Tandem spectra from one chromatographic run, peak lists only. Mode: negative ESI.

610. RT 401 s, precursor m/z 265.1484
mz_array = np.array([265.151])
intensity_array = np.array([100])

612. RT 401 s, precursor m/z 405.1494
mz_array = np.array([214.072, 213.079, 212.075, 126.906])
intensity_array = np.array([2, 15, 100, 2])

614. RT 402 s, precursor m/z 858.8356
mz_array = np.array([126.905])
intensity_array = np.array([100])

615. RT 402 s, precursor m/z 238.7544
mz_array = np.array([223.029])
intensity_array = np.array([100])

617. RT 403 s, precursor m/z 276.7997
mz_array = np.array([276.800, 200.835, 126.905])
intensity_array = np.array([26, 43, 100])

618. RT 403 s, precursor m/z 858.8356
mz_array = np.array([276.801, 126.905])
intensity_array = np.array([1, 100])

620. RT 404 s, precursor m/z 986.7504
mz_array = np.array([986.746, 126.905])
intensity_array = np.array([2, 100])

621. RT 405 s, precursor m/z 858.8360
mz_array = np.array([276.800, 126.905])
intensity_array = np.array([2, 100])

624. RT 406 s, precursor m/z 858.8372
mz_array = np.array([126.905])
intensity_array = np.array([100])

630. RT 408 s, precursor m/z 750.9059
mz_array = np.array([288.779, 276.800, 255.194, 126.905])
intensity_array = np.array([7, 3, 3, 100])

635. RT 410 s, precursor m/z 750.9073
mz_array = np.array([288.778, 276.801, 126.905, 104.319])
intensity_array = np.array([5, 8, 100, 4])

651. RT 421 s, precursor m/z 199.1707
mz_array = np.array([199.173])
intensity_array = np.array([100])

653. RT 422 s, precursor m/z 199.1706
mz_array = np.array([199.165])
intensity_array = np.array([100])

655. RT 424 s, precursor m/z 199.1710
mz_array = np.array([199.171, 118.913])
intensity_array = np.array([100, 70])

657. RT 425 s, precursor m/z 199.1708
mz_array = np.array([199.170])
intensity_array = np.array([100])

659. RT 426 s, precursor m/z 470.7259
mz_array = np.array([470.727, 126.905])
intensity_array = np.array([92, 100])

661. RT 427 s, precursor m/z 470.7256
mz_array = np.array([470.726, 425.100, 325.186, 126.905])
intensity_array = np.array([100, 7, 10, 55])

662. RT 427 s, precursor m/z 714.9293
mz_array = np.array([126.905])
intensity_array = np.array([100])

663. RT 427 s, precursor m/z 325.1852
mz_array = np.array([325.185])
intensity_array = np.array([100])

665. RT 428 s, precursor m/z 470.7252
mz_array = np.array([470.724, 126.906])
intensity_array = np.array([100, 77])

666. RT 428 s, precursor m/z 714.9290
mz_array = np.array([126.905])
intensity_array = np.array([100])

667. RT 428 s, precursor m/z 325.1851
mz_array = np.array([325.183])
intensity_array = np.array([100])

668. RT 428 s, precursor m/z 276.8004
mz_array = np.array([126.906])
intensity_array = np.array([100])

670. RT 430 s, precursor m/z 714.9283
mz_array = np.array([126.905])
intensity_array = np.array([100])

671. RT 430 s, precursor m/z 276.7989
mz_array = np.array([126.904])
intensity_array = np.array([100])

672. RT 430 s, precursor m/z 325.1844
mz_array = np.array([325.184, 126.904])
intensity_array = np.array([100, 22])

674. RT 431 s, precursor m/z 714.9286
mz_array = np.array([126.905])
intensity_array = np.array([100])

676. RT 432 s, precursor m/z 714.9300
mz_array = np.array([126.905])
intensity_array = np.array([100])

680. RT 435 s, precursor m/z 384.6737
mz_array = np.array([366.165])
intensity_array = np.array([100])

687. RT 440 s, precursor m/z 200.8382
mz_array = np.array([118.913])
intensity_array = np.array([100])

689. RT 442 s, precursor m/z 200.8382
mz_array = np.array([200.842, 118.909])
intensity_array = np.array([100, 92])

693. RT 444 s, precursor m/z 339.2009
mz_array = np.array([339.202])
intensity_array = np.array([100])

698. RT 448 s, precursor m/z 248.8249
mz_array = np.array([248.826, 126.905])
intensity_array = np.array([11, 100])

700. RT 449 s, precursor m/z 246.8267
mz_array = np.array([246.828, 126.905, 118.913])
intensity_array = np.array([8, 100, 8])

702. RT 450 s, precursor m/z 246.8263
mz_array = np.array([246.827, 205.822, 166.898, 126.905])
intensity_array = np.array([10, 6, 8, 100])

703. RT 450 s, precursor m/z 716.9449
mz_array = np.array([126.905])
intensity_array = np.array([100])

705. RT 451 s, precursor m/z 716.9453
mz_array = np.array([126.905])
intensity_array = np.array([100])

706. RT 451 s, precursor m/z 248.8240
mz_array = np.array([248.823, 126.905, 118.990])
intensity_array = np.array([19, 100, 11])

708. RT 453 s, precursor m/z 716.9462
mz_array = np.array([126.905])
intensity_array = np.array([100])

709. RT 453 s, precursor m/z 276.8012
mz_array = np.array([126.906])
intensity_array = np.array([100])

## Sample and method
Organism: Asparagopsis taxiformis
Acquired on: Bruker timsTOF
Material: gametophyte thalli
Sampling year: 2023
Time: Winter
Sample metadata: fractiontype: B'
Study: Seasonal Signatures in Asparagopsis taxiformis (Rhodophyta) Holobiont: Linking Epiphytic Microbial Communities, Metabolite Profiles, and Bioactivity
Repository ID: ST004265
